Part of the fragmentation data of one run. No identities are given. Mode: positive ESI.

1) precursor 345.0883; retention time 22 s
mz,intensity
98.9194,115
104.9936,227
133.0835,99
134.0853,71
150.9743,76
180.9733,76
181.0223,111
185.1673,61
191.0783,104
262.9246,549
262.9818,908
263.0301,71
263.0558,102
263.0837,142
271.0944,63
273.1649,63
285.1694,122
300.9802,59
304.1470,87
328.0832,247
328.2038,999
345.0923,972

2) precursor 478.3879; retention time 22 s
mz,intensity
88.1131,36
135.0025,100
150.9768,580
232.9756,39
233.0551,67
233.0855,40
246.9441,44
268.9877,34
270.0379,53
284.9707,44
299.0098,123
314.0197,37
314.0400,46
314.9831,999
336.9161,37
347.1361,39
396.0736,46
396.1052,46
397.0549,43
397.1929,42
443.2635,45
461.2893,289

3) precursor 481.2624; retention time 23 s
mz,intensity
120.9642,5
136.9396,123
152.9741,6
202.9683,35
203.0667,6
218.9432,92
234.9145,24
235.0214,9
235.0613,7
244.9557,6
284.9716,9
300.9464,93
316.9211,112
316.9844,14
317.1154,193
382.9541,19
398.9259,17
399.0591,6
399.0860,6
481.2618,999

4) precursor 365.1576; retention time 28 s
mz,intensity
59.0626,265
88.1163,338
111.0905,263
151.0959,409
156.1402,243
174.1489,999
183.1086,225
218.0705,307
236.0924,256
281.1966,279
283.0883,350
283.1538,530
292.1862,447
292.2025,355
303.2451,290
312.2115,343
320.3024,323
330.2210,302
347.2665,646
348.1961,673
348.2235,810
348.2402,458

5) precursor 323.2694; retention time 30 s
mz,intensity
69.0721,6
81.0714,12
84.0849,8
123.1154,92
180.0980,8
184.1320,35
221.1120,6
222.1813,13
232.1765,16
240.1566,11
249.1413,5
250.1785,243
262.9816,11
263.1248,13
279.1520,8
281.1790,8
305.1993,13
306.1439,9
306.1713,7
306.2099,19
306.2422,9
323.2698,999

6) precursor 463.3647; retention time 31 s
mz,intensity
88.1126,582
376.2610,108
463.3641,999

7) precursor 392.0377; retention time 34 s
mz,intensity
149.0220,599
150.0274,232
163.1146,109
167.0365,68
173.1228,85
231.1442,86
279.1637,122
280.1780,81
308.1861,85
311.2276,165
332.1206,89
339.2123,60
343.2090,75
343.2229,158
357.2168,169
357.2449,100
374.2498,173
375.2030,141
375.2428,601
375.2592,76
375.2684,156
376.2592,999

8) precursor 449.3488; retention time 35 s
mz,intensity
74.0978,137
376.2602,120
414.2553,7
449.3491,999

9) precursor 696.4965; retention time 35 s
mz,intensity
248.1653,63
310.2357,81
321.2563,999
321.3021,34
382.2680,43
398.2408,100
399.2421,26
409.1681,224
410.1567,21
432.2340,31
437.1913,39
581.5416,32
696.5049,682

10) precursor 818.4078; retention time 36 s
mz,intensity
119.0859,94
135.0788,25
281.1380,43
295.1218,21
387.1796,253
404.2085,197
415.2113,999
432.2366,657
818.4147,496

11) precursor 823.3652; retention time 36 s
mz,intensity
409.1640,256
437.1953,999
823.3681,384

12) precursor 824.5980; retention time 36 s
mz,intensity
409.1665,115
410.1656,123
437.1949,484
438.1978,572
449.3483,999
551.5165,24
824.6063,90

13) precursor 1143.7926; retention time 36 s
mz,intensity
376.2603,553
393.2872,999
751.5133,342
768.5402,793
769.5483,23
1143.7927,309

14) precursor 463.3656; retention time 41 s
mz,intensity
88.1134,582
376.2588,106
463.3634,999

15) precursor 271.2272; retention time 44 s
mz,intensity
69.0701,70
81.0723,73
83.0871,80
95.0864,126
97.1018,75
109.1013,75
119.0845,70
123.1182,67
133.1001,83
135.1178,84
161.1319,102
187.1421,72
193.1542,81
207.2104,72
217.1944,247
221.1540,112
225.2221,95
235.2044,316
239.1630,207
239.2009,118
253.2166,999
271.2238,596

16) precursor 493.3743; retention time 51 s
mz,intensity
59.0635,16
102.1283,175
184.0731,20
251.0461,11
252.0457,8
308.1125,9
308.2018,11
351.1213,15
351.1368,7
363.1659,19
364.1748,26
374.2499,32
374.2863,5
392.2553,31
406.2529,6
420.2422,18
433.1267,8
433.1514,13
433.2471,17
458.2903,7
476.3005,68
493.3766,999

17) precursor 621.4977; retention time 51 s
mz,intensity
230.2471,888
231.2500,57
301.1414,35
308.1970,40
319.2259,25
323.2202,21
327.0798,21
343.2285,133
361.2720,90
365.1329,41
392.2680,28
501.2832,27
523.4847,31
621.4935,999

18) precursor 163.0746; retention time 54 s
mz,intensity
51.0275,48
77.0399,603
105.0341,919
107.0819,20
163.0749,999

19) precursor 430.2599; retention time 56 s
mz,intensity
88.1133,999
115.0745,190
311.3000,24
377.3086,27
381.2529,25
395.3069,24
412.2822,36
412.3213,34
413.2309,164
413.2949,57
430.2592,790

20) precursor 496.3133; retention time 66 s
mz,intensity
86.0982,33
104.1079,31
125.0017,44
177.1153,29
184.0729,999
185.0763,431
186.0770,336
274.2738,31
283.1738,106
311.2564,24
355.2812,85
377.1291,72
401.3096,32
455.3125,77
461.2737,23
478.2781,25
478.3189,223
479.2708,23
479.3167,23
479.3797,90
479.4147,30
479.4795,23

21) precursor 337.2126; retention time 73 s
mz,intensity
59.0630,999
279.0894,33
337.2130,711

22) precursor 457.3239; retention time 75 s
mz,intensity
59.0627,999
88.1132,158
198.9861,87
256.9651,75
266.9614,72
296.1965,75
299.1698,126
311.1271,103
319.1926,78
337.2072,534
374.1792,68
375.3076,68
397.2065,114
397.2304,82
397.2477,87
399.2441,181
399.3482,158
423.2354,252
439.3231,153
439.3672,110
440.2767,386
440.3434,74

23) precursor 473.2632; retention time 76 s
mz,intensity
59.0634,268
88.1157,24
101.1048,21
257.1134,12
301.1369,29
315.2284,18
353.2065,14
400.2299,22
400.2373,25
400.2620,15
410.3033,15
413.1113,20
413.1658,20
413.2648,25
413.2734,15
413.2983,68
438.3441,42
455.2626,21
455.2936,52
456.2355,16
456.3258,52
473.2683,999

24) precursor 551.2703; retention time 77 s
mz,intensity
59.0637,38
119.0877,31
120.0904,17
133.0834,14
164.0045,34
211.0881,11
273.2685,10
387.2802,10
388.3051,12
413.3149,14
413.3507,12
492.2692,13
492.2786,17
493.2940,12
507.2458,16
508.2502,70
519.3760,14
534.2509,78
534.2791,41
534.3429,11
542.8785,15
551.2780,999

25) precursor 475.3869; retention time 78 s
mz,intensity
59.0622,922
69.0756,79
239.1094,999
251.0464,427
251.0596,75
295.2032,163
301.1445,247
307.1057,410
307.1344,166
317.1258,85
355.2202,134
363.1651,265
363.1758,385
376.2682,552
392.0244,94
408.3347,192
419.2352,389
431.2942,99
457.3248,254
457.3646,228
458.3652,254
458.3879,51

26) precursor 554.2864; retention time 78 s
mz,intensity
184.0721,122
354.2767,25
413.2690,999
496.3382,329
554.2895,939

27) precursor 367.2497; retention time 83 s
mz,intensity
59.0614,26
88.0780,38
88.1121,999
89.0726,28
89.1147,307
149.0258,41
224.1238,40
263.0097,22
266.1757,22
267.1646,96
279.1606,33
280.0869,22
284.1223,23
293.2112,63
301.1465,23
307.0429,23
309.1735,29
322.3078,165
326.2035,27
335.2481,40

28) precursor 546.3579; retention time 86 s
mz,intensity
124.9995,11
133.0848,10
184.0728,359
247.2050,10
291.2316,19
335.2592,8
403.2332,23
528.3472,33
529.3732,111
546.3597,999

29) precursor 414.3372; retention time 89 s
mz,intensity
121.0658,20
133.1008,23
147.1156,27
149.1324,28
157.0995,26
159.1155,25
161.1305,33
165.0893,21
171.1151,23
199.1523,21
213.1629,20
215.1765,41
253.1945,195
271.1561,164
271.2039,66
283.2414,104
378.2871,31
379.3004,172
396.2961,50
397.3087,999
414.3324,733

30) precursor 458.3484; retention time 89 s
mz,intensity
59.0619,24
89.0598,25
121.0648,47
133.0850,58
165.0886,22
209.1122,34
221.1385,24
247.2153,25
291.2287,90
296.2992,26
297.2976,70
315.1848,389
335.2617,69
377.2670,21
400.3516,103
400.3699,29
405.3074,22
405.3306,54
409.2976,20
423.2835,20
441.3250,701
458.3478,999

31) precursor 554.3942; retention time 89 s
mz,intensity
104.1072,22
184.0732,178
478.3312,64
496.3400,999
554.3900,157

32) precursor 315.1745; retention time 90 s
mz,intensity
59.0637,65
59.0710,21
91.0558,213
92.0581,47
115.0526,110
117.0696,999
149.0279,39
150.0226,20
150.1345,20
151.0287,81
195.1173,38
214.1551,40
255.2421,35
256.1281,52
256.2345,48
274.1827,72
280.2413,41
298.2414,60
298.2579,28
315.1740,559

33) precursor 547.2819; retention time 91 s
mz,intensity
59.0627,120
121.0628,35
133.0884,67
146.9824,79
184.0730,999
185.0773,292
269.2068,52
292.2381,72
342.2977,78
383.1609,92
404.2479,95
450.3989,89
486.2719,93
487.2743,104
488.2594,198
488.2780,92
518.3058,48
529.3495,85
530.3466,47
530.3562,47
530.3796,351
547.2849,927

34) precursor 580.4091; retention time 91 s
mz,intensity
184.0734,357
302.1464,20
504.3467,34
522.3562,999
580.4088,211

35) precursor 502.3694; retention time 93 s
mz,intensity
89.0589,26
104.1072,79
121.0647,27
133.0875,37
165.0919,35
177.1137,27
203.1769,23
209.1167,38
291.2345,59
313.2765,122
319.2841,36
335.2547,31
339.2931,47
359.2066,131
361.2652,111
361.2838,35
399.2493,118
399.2796,22
405.3658,24
443.2715,999
484.2873,32
485.3498,416

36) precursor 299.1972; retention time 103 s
mz,intensity
55.0546,10
59.0620,15
91.0586,10
96.9531,17
114.0584,9
128.1048,8
130.9392,110
151.0275,15
156.1055,13
187.0022,109
187.0844,9
189.1626,7
225.1840,8
239.2192,11
243.0641,30
253.2596,11
267.1960,8
281.2429,14
282.1590,12
282.1779,16
282.2804,103
299.1962,999

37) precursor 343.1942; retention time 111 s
mz,intensity
283.2628,189
284.2666,999
302.1453,74
343.1949,824

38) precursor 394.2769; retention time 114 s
mz,intensity
109.1021,22
116.1458,12
121.1041,15
133.0878,30
149.1306,17
195.1219,73
227.2008,14
293.1779,13
294.1932,20
303.1885,35
334.1698,66
334.2493,19
376.2607,19
377.2645,436
377.3297,119
394.2774,999

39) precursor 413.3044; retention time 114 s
mz,intensity
59.0620,156
95.0890,80
131.0826,79
173.0955,79
181.1095,64
185.1107,60
185.1361,69
191.1098,78
195.1169,97
203.1789,67
215.1440,74
243.1350,59
255.2020,70
293.1687,108
311.2769,111
313.2468,67
349.2553,118
349.2993,135
367.3037,292
377.2788,315
377.2979,86
395.2931,999

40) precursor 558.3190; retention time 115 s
mz,intensity
104.1081,23
113.0631,27
280.1809,25
291.1662,24
299.1456,27
353.3021,28
411.3131,39
417.3008,999
460.2755,21
497.2026,71
498.2311,73
558.3240,745

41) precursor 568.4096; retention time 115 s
mz,intensity
184.0734,117
492.3471,60
510.3574,999
568.4066,169

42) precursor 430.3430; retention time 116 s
mz,intensity
59.0618,62
88.1114,58
109.1047,36
293.1875,24
311.2982,33
363.2802,41
369.2098,101
370.2174,999
371.2198,21
377.3339,24
394.3137,68
395.3002,40
395.3236,112
395.3541,31
412.2838,25
412.3180,177
413.3081,44
413.3326,51

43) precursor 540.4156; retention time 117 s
mz,intensity
104.1077,43
302.1494,21
438.2996,60
482.3595,999
523.4012,24
523.4237,38
540.4147,152

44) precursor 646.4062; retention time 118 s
mz,intensity
59.0618,7
184.0726,147
213.0996,8
286.3130,8
302.1496,7
345.1678,11
368.3524,58
460.2772,8
469.3553,7
483.3749,27
497.3728,6
505.3416,13
505.3654,11
585.3081,7
586.2509,17
586.2686,17
586.3351,11
611.4048,15
611.4499,8
611.4827,12
628.3633,25
646.4078,999

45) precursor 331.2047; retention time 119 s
mz,intensity
59.0615,42
81.0702,45
91.0539,559
92.0582,313
98.9830,99
136.1216,35
149.0220,671
150.0253,540
161.1314,43
176.9910,50
205.0860,207
206.0885,300
240.0719,60
296.2288,56
296.2694,37
301.1670,34
313.1525,45
313.2705,200
314.1476,999
314.2326,35
314.2790,97
316.1753,121

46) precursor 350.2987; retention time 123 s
mz,intensity
57.0363,78
59.0633,77
89.0613,90
97.1032,193
111.1133,94
119.0837,61
120.0879,123
121.0931,80
123.0874,50
133.0812,52
133.0927,52
151.0973,416
255.9120,72
307.3102,300
315.1434,79
315.2853,801
318.2630,80
332.9510,61
333.0205,61
333.2202,143
333.2627,61
333.3023,999

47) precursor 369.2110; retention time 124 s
mz,intensity
221.0843,11
233.0835,21
301.1367,11
309.2787,98
310.2820,537
351.3073,15
369.2107,999

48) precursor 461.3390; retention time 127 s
mz,intensity
59.0623,441
88.1144,22
137.0198,34
175.0455,26
255.1187,19
281.2042,33
327.2189,119
379.2607,15
399.2544,23
401.2131,82
401.2761,62
401.3059,39
418.2408,70
426.3348,136
443.3360,33
443.3642,24
461.3419,999

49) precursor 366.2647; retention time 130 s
mz,intensity
88.0734,27
88.1130,999
279.0928,21
349.2194,41
366.2692,504

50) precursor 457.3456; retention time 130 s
mz,intensity
59.0617,61
279.2187,22
295.1945,437
296.1979,999
336.2265,40
337.1815,22
337.2244,76
355.2106,23
355.2286,36
355.2469,25
356.2206,218
356.2583,59
397.1891,24
397.2454,22
397.2654,22
397.2930,62
397.3242,38
439.3223,35

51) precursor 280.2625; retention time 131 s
mz,intensity
121.0283,48
122.0320,39
149.0233,999
150.0266,975
205.0862,66
206.0893,183

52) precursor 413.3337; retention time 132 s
mz,intensity
59.0627,190
130.0857,44
283.1685,36
295.1936,999
301.1075,34
301.1419,126
311.2559,29
312.1773,31
339.2697,37
350.3343,52
351.2769,27
353.1324,27
353.1523,46
353.2372,155
353.2602,41
355.2098,37
355.2833,75
359.2795,27
372.2058,33
377.2857,27
395.2952,309
396.3216,33

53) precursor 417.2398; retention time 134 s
mz,intensity
243.2020,24
279.2180,94
295.1968,149
296.1984,196
297.1997,423
299.1902,39
339.2346,42
355.2088,27
356.2363,27
357.2109,36
357.2248,40
357.2414,34
357.2643,33
376.1921,30
381.3113,47
382.3176,82
399.2977,30
399.3170,38
399.3304,98
400.2844,27
400.3323,61
417.2432,999

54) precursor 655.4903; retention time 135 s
mz,intensity
279.2168,100
297.1986,20
301.1432,36
301.2103,888
301.2946,24
325.2117,19
377.2678,539
398.2661,19
399.2509,75
535.4592,269
553.4675,21
554.4417,18
565.4598,18
595.4999,380
655.4828,999

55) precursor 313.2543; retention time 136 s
mz,intensity
91.0546,262
149.0225,388
171.1165,25
205.0857,122
295.1934,999
295.2456,49
295.3237,43
313.2544,326

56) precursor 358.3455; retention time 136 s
mz,intensity
59.0626,617
229.0366,36
247.0580,52
254.2850,47
281.2631,76
287.2728,46
295.3013,40
298.1869,41
299.1894,34
299.3083,136
305.2795,34
317.1960,96
317.2668,305
323.2527,35
323.2934,56
340.2180,72
340.3309,87
340.3617,123
341.0958,999
341.1898,72
341.2197,51
341.3030,97

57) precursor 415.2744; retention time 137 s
mz,intensity
295.1953,999
355.2159,209
397.3128,21
415.2800,134

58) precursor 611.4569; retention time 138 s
mz,intensity
295.1942,951
355.2145,61
524.3767,21
551.4338,999
611.4490,267

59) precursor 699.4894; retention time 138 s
mz,intensity
369.2110,357
413.2384,8
443.2474,118
516.3688,22
516.4000,12
579.4280,8
601.5204,16
639.3616,9
639.4537,37
640.3769,26
699.4838,999

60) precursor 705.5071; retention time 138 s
mz,intensity
300.2896,139
301.1442,21
301.2115,346
301.2944,103
427.2823,999
449.2635,36
664.3790,51
705.5026,765

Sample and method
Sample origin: Mus musculus
Sample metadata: material: macrophages; genotype: wild type; treatment: palmitate + oleate; method: QTOF positive mode
Study: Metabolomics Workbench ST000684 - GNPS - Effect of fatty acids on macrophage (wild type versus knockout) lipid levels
